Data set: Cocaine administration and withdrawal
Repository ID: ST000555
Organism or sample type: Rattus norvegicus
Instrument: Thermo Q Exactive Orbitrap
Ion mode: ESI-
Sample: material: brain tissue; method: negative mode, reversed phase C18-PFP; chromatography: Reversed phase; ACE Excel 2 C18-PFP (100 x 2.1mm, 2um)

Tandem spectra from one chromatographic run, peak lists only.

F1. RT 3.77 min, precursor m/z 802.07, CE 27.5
above 30% of base peak | 757.78, 768.72, 775.59, 786.42
5-30% | 708.75, 752.86, 763.96, 764.59, 766.71, 769.60, 776.69, 787.08, 789.02, 790.99
below 5% | 507.06, 516.77, 624.93, 687.03, 753.55, 767.61, 782.30, 783.14

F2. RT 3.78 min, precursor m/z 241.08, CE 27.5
above 30% of base peak | 198.04
5-30% | 197.13, 199.03
below 5% | 214.80, 223.00, 224.14, 225.03, 241.24

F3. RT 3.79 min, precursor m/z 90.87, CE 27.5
above 30% of base peak | 90.91
5-30% | 70.96
below 5% | 58.94, 89.11

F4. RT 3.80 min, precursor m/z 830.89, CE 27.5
above 30% of base peak | 786.39, 797.34, 815.17
5-30% | 775.42, 781.68, 792.62, 815.89, 819.60
below 5% | 517.08, 607.28, 660.28, 690.52, 708.50, 766.57, 782.46, 787.40, 798.33, 801.95, 808.22, 811.06, 811.85, 812.65

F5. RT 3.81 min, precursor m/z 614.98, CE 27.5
above 30% of base peak | 581.70, 599.36
5-30% | 423.27, 570.75, 577.20, 601.48, 603.80
below 5% | 423.92, 472.38, 488.27, 549.72, 594.80, 604.52, 605.46

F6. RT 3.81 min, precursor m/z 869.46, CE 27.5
above 30% of base peak | 738.43, 739.47
below 5% | 461.40, 522.40, 528.22, 560.40, 618.45, 619.42, 659.51, 694.40, 695.39, 720.38, 825.38, 826.54

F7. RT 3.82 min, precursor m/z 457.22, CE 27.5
above 30% of base peak | 345.07, 375.18, 377.21
5-30% | 311.11, 313.20, 343.18, 346.20, 376.40, 378.19
below 5% | 184.03, 267.19, 269.13, 299.12, 301.29, 312.23, 314.30, 331.44, 362.11, 413.22, 439.07

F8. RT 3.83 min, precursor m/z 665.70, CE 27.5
above 30% of base peak | 632.41
5-30% | 627.89, 652.16
below 5% | 472.26, 487.38, 600.74, 628.54, 633.73, 637.07, 649.02, 649.94, 653.37, 654.23

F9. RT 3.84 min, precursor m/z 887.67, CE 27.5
above 30% of base peak | 843.50, 875.76
5-30% | 472.27, 487.43, 496.40, 795.02, 800.85, 825.41, 826.10, 833.36, 837.33, 865.40, 869.64, 870.25, 872.20
below 5% | 715.13, 838.08, 849.69, 863.86, 866.17, 867.23, 871.37

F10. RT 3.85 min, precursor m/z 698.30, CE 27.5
above 30% of base peak | 441.77, 663.10, 682.61
5-30% | 421.74, 423.05, 423.99, 431.83, 524.64, 664.11, 670.73, 675.39, 677.89, 683.32, 686.73, 687.46
below 5% | 425.30, 519.02, 540.44, 553.06, 648.11, 653.59, 678.57

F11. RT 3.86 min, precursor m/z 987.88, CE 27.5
above 30% of base peak | 728.55, 764.15, 792.74
5-30% | 754.95, 756.62, 757.61, 765.07, 783.47, 791.61, 793.46, 794.07, 850.58, 876.02, 876.72, 887.74, 910.22, 958.07, 965.73, 969.50, 978.53
below 5% | 784.31, 888.70

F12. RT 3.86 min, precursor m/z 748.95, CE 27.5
above 30% of base peak | 663.01
5-30% | 421.72, 647.98, 663.83, 715.44
below 5% | 349.31, 431.71, 432.31, 435.91, 441.91, 518.74, 633.57, 654.02, 664.79, 691.95, 692.67, 693.46, 705.97, 714.70, 732.58, 734.33, 736.54
